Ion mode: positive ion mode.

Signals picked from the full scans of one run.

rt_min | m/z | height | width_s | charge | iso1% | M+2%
1.67 | 150.069 | 5.1e0 | 4 | - | - | -
1.67 | 211.970 | 2.1e1 | 4 | - | - | -
1.67 | 145.960 | 6.1e0 | 4 | - | - | -
1.67 | 215.932 | 6.1e0 | 4 | - | - | -
1.67 | 205.951 | 5.1e0 | 7 | - | - | -
1.68 | 337.597 | 2.6e1 | 4 | - | - | -
1.68 | 171.156 | 4.1e0 | 4 | - | - | -
1.69 | 169.018 | 1.1e1 | 8 | - | - | -
1.69 | 115.965 | 6.1e0 | 3 | - | - | -
1.69 | 116.074 | 4.1e0 | 4 | - | - | -
1.70 | 338.104 | 1.8e1 | 5 | - | - | -
1.70 | 203.044 | 7.1e0 | 5 | - | - | -
1.70 | 153.040 | 6.1e0 | 3 | - | - | -
1.70 | 102.094 | 5.1e0 | 7 | - | - | -
1.71 | 544.148 | 1.4e1 | 4 | - | - | -
1.71 | 104.108 | 1.3e1 | 10 | - | - | -
1.71 | 127.038 | 1.0e1 | 4 | - | - | -
1.71 | 153.048 | 5.1e0 | 5 | - | - | -
1.72 | 130.968 | 1.9e1 | 6 | - | - | -
1.72 | 145.937 | 8.1e0 | 6 | - | - | -
1.73 | 113.021 | 6.1e0 | 3 | - | - | -
1.75 | 128.958 | 2.4e1 | 8 | - | - | -
1.75 | 170.089 | 1.7e1 | 5 | - | - | -
1.75 | 143.957 | 1.1e1 | 6 | - | - | -
1.75 | 187.115 | 1.1e1 | 5 | - | - | -
1.76 | 360.156 | 1.1e1 | 6 | - | - | -
1.76 | 101.964 | 3.0e0 | 2 | - | - | -
1.78 | 121.067 | 3.3e1 | 4 | - | - | -
1.78 | 337.095 | 1.7e1 | 4 | - | - | -
1.78 | 147.049 | 1.5e1 | 6 | - | - | -
1.78 | 172.067 | 1.3e1 | 3 | - | - | -
1.79 | 645.170 | 2.9e1 | 3 | - | - | -
1.79 | 697.091 | 1.7e1 | 2 | - | - | -
1.79 | 186.959 | 1.4e1 | 6 | - | - | -
1.79 | 127.047 | 8.1e0 | 6 | - | - | -
1.79 | 364.058 | 7.9e0 | 3 | - | - | -
1.79 | 102.059 | 6.1e0 | 3 | - | - | -
1.79 | 614.180 | 4.1e0 | 3 | - | - | -
1.80 | 538.124 | 3.7e1 | 4 | - | - | -
1.80 | 696.096 | 2.9e1 | 4 | - | - | -
1.80 | 278.571 | 2.6e1 | 3 | - | - | -
1.80 | 158.011 | 1.2e1 | 6 | - | - | -
1.81 | 313.574 | 1.4e1 | 5 | - | - | -
1.81 | 292.046 | 7.1e0 | 6 | - | - | -
1.81 | 112.961 | 6.1e0 | 5 | - | - | -
1.82 | 113.970 | 2.4e1 | 11 | - | - | -
1.82 | 115.042 | 8.1e0 | 7 | - | - | -
1.82 | 145.930 | 7.4e0 | 8 | - | - | -
1.83 | 130.973 | 2.3e1 | 7 | - | - | -
1.84 | 129.022 | 1.0e1 | 4 | - | - | -
1.84 | 219.141 | 8.1e0 | 4 | - | - | -
1.84 | 344.096 | 6.1e0 | 5 | - | - | -
1.85 | 116.074 | 8.1e0 | 4 | - | - | -
1.85 | 114.975 | 6.1e0 | 7 | - | - | -
1.85 | 206.016 | 5.1e0 | 4 | - | - | -
1.86 | 167.075 | 1.0e1 | 4 | - | - | -
1.88 | 189.959 | 2.4e1 | 4 | - | - | -
1.88 | 814.281 | 1.6e1 | 5 | - | - | -
1.88 | 594.177 | 1.4e1 | 5 | - | - | -
1.88 | 199.941 | 1.2e1 | 4 | - | - | -
1.89 | 290.984 | 3.1e1 | 3 | - | - | -
1.89 | 361.011 | 1.9e1 | 4 | - | - | -
1.89 | 347.059 | 1.6e1 | 4 | - | - | -
1.90 | 214.117 | 3.0e0 | 4 | - | - | -
1.92 | 170.047 | 3.1e1 | 3 | - | - | -
1.92 | 130.970 | 2.4e1 | 6 | - | - | -
1.93 | 169.016 | 3.0e1 | 4 | - | - | -
1.93 | 142.052 | 1.5e1 | 3 | - | - | -
1.94 | 115.961 | 3.0e0 | 4 | - | - | -
1.97 | 121.068 | 2.3e1 | 3 | - | - | -
1.97 | 115.969 | 5.1e0 | 4 | - | - | -
1.97 | 159.971 | 5.1e0 | 7 | - | - | -
1.97 | 130.009 | 3.0e0 | 6 | - | - | -
1.98 | 270.114 | 3.6e1 | 3 | - | - | -
1.98 | 700.120 | 5.1e0 | 4 | - | - | -
1.99 | 649.243 | 1.0e1 | 4 | - | - | -
2.00 | 241.162 | 2.6e1 | 5 | - | - | -
2.00 | 130.973 | 2.4e1 | 4 | - | - | -
2.00 | 229.157 | 2.1e1 | 5 | - | - | -
2.00 | 128.958 | 1.9e1 | 8 | - | - | -
2.00 | 182.969 | 5.1e0 | 6 | - | - | -
2.00 | 166.088 | 4.1e0 | 5 | - | - | -
2.00 | 307.579 | 6.5e0 | 5 | - | - | -
2.00 | 457.166 | 4.1e0 | 3 | - | - | -
2.01 | 364.079 | 6.8e0 | 5 | - | - | -
2.02 | 158.013 | 1.0e1 | 6 | - | - | -
2.04 | 145.930 | 7.1e0 | 4 | - | - | -
2.04 | 157.051 | 4.1e0 | 4 | - | - | -
2.04 | 778.313 | 3.0e0 | 4 | - | - | -
2.05 | 145.054 | 5.1e0 | 5 | - | - | -
2.05 | 207.050 | 3.0e0 | 3 | - | - | -
2.07 | 241.157 | 1.9e1 | 5 | - | - | -
2.07 | 186.080 | 1.4e1 | 3 | - | - | -
2.07 | 102.017 | 3.0e0 | 8 | - | - | -
2.08 | 130.975 | 3.4e1 | 3 | - | - | -
2.08 | 464.223 | 3.0e0 | 7 | - | - | -
2.09 | 152.061 | 9.1e0 | 2 | - | - | -
2.09 | 169.977 | 6.1e0 | 3 | - | - | -
2.10 | 261.084 | 6.1e0 | 4 | - | - | -
2.11 | 184.061 | 1.5e1 | 3 | - | - | -
2.11 | 143.964 | 1.3e1 | 3 | - | - | -
2.11 | 148.073 | 3.0e0 | 5 | - | - | -
2.12 | 288.210 | 1.0e1 | 5 | - | - | -
2.13 | 142.960 | 6.1e0 | 4 | - | - | -
2.13 | 110.018 | 3.0e0 | 3 | - | - | -
2.14 | 269.104 | 3.0e0 | 4 | - | - | -
2.16 | 182.963 | 8.1e0 | 5 | - | - | -
2.16 | 156.966 | 5.1e0 | 7 | - | - | -
2.16 | 193.932 | 4.1e0 | 6 | - | - | -
2.16 | 131.974 | 3.0e0 | 8 | - | - | -
2.17 | 478.117 | 3.2e1 | 4 | 1 | 12 | -
2.17 | 114.057 | 7.1e0 | 5 | - | - | -
2.18 | 113.967 | 3.9e1 | 9 | - | - | -
2.18 | 120.079 | 6.1e0 | 5 | - | - | -
2.19 | 127.046 | 6.1e0 | 3 | - | - | -
2.19 | 330.056 | 4.1e0 | 2 | - | - | -
2.20 | 481.114 | 2.4e1 | 5 | - | - | -
2.21 | 112.970 | 7.7e0 | 2 | - | - | -
2.21 | 120.084 | 6.1e0 | 7 | - | - | -
2.21 | 101.047 | 4.1e0 | 5 | - | - | -
2.22 | 268.117 | 1.0e1 | 3 | - | - | -
2.22 | 130.010 | 8.1e0 | 4 | - | - | -
2.22 | 112.022 | 6.1e0 | 5 | - | - | -
2.22 | 143.954 | 1.0e1 | 5 | - | - | -
2.22 | 102.092 | 8.1e0 | 16 | - | - | -
2.23 | 158.006 | 1.3e1 | 4 | - | - | -
2.23 | 236.942 | 5.1e0 | 4 | - | - | -
2.23 | 110.017 | 4.1e0 | 4 | - | - | -
2.24 | 202.962 | 5.1e0 | 5 | - | - | -
2.25 | 130.970 | 3.6e1 | 9 | - | - | -
2.26 | 335.134 | 3.6e1 | 3 | - | - | -
2.27 | 351.110 | 2.7e1 | 3 | - | - | -
2.27 | 127.051 | 6.1e0 | 4 | - | - | -
2.27 | 113.965 | 3.2e1 | 6 | - | - | -
2.27 | 296.132 | 2.5e1 | 2 | - | - | -
2.27 | 323.067 | 1.3e1 | 3 | - | - | -
2.28 | 221.066 | 3.0e0 | 5 | - | - | -
2.29 | 145.937 | 1.1e1 | 5 | - | - | -
2.30 | 130.974 | 2.5e1 | 3 | - | - | -
2.31 | 156.970 | 8.1e0 | 4 | - | - | -
2.32 | 111.023 | 1.4e1 | 6 | - | - | -
2.32 | 408.171 | 4.1e0 | 4 | - | - | -
2.33 | 112.955 | 6.0e0 | 5 | - | - | -
2.34 | 283.137 | 3.6e1 | 3 | - | - | -
2.34 | 307.085 | 1.0e1 | 4 | - | - | -
2.35 | 275.113 | 1.1e1 | 4 | - | - | -
2.35 | 114.971 | 9.1e0 | 5 | - | - | -
2.35 | 102.039 | 3.6e0 | 3 | - | - | -
2.36 | 111.016 | 1.0e1 | 10 | - | - | -
2.37 | 179.052 | 2.4e1 | 4 | - | - | -
2.37 | 162.025 | 7.1e0 | 4 | - | - | -
2.37 | 111.988 | 5.1e0 | 5 | - | - | -
2.38 | 128.955 | 2.9e1 | 25 | - | - | -
2.38 | 258.890 | 4.1e0 | 5 | - | - | -
2.38 | 271.077 | 2.6e1 | 4 | - | - | -
2.38 | 130.019 | 6.1e0 | 4 | - | - | -
2.39 | 271.083 | 2.1e1 | 4 | - | - | -
2.39 | 115.967 | 8.1e0 | 4 | - | - | -
2.39 | 143.052 | 5.1e0 | 4 | - | - | -
2.40 | 141.963 | 4.1e1 | 40 | - | - | -
2.40 | 244.085 | 3.0e0 | 6 | - | - | -
2.41 | 102.099 | 5.8e0 | 7 | - | - | -
2.42 | 112.965 | 7.1e0 | 3 | - | - | -
2.42 | 263.102 | 7.1e0 | 4 | - | - | -
2.43 | 121.089 | 1.3e1 | 5 | - | - | -
2.43 | 127.044 | 5.4e0 | 6 | - | - | -
2.44 | 111.022 | 1.8e1 | 6 | - | - | -
2.44 | 120.086 | 8.1e0 | 3 | - | - | -
2.44 | 156.969 | 5.1e0 | 5 | - | - | -
2.44 | 336.043 | 4.1e0 | 3 | - | - | -
2.44 | 146.965 | 4.1e0 | 4 | - | - | -
2.45 | 281.112 | 1.3e1 | 4 | - | - | -
2.45 | 102.090 | 6.1e0 | 5 | - | - | -
2.46 | 138.059 | 1.1e1 | 2 | - | - | -
2.46 | 554.483 | 6.1e0 | 4 | - | - | -
2.46 | 159.964 | 6.1e0 | 4 | - | - | -
2.46 | 129.035 | 4.1e0 | 4 | - | - | -
2.47 | 432.267 | 6.1e0 | 3 | - | - | -
2.48 | 143.960 | 6.2e0 | 3 | - | - | -
2.49 | 130.008 | 5.1e0 | 4 | - | - | -
2.50 | 116.075 | 2.6e1 | 2 | - | - | -
2.50 | 100.512 | 6.1e0 | 11 | - | - | -
2.50 | 425.154 | 5.1e0 | 2 | - | - | -
2.51 | 186.964 | 2.4e1 | 6 | - | - | -
2.52 | 158.007 | 1.3e1 | 5 | - | - | -
2.52 | 115.966 | 1.0e1 | 5 | - | - | -
2.52 | 145.928 | 7.1e0 | 5 | - | - | -
2.52 | 100.014 | 4.1e0 | 5 | - | - | -
2.55 | 149.062 | 3.8e1 | 3 | - | - | -
2.55 | 103.056 | 3.4e1 | 3 | - | - | -
2.55 | 452.179 | 2.8e1 | 5 | - | - | -
2.55 | 110.020 | 8.1e0 | 5 | - | - | -
2.58 | 137.062 | 3.9e1 | 3 | - | - | -
2.59 | 344.093 | 2.9e1 | 3 | - | - | -
2.59 | 112.964 | 1.1e1 | 8 | - | - | -
2.60 | 435.171 | 1.8e1 | 5 | - | - | -
2.60 | 158.009 | 1.8e1 | 6 | - | - | -
2.60 | 179.075 | 1.8e1 | 3 | - | - | -
2.60 | 156.962 | 8.1e0 | 5 | - | - | -
2.61 | 206.044 | 1.1e1 | 3 | - | - | -
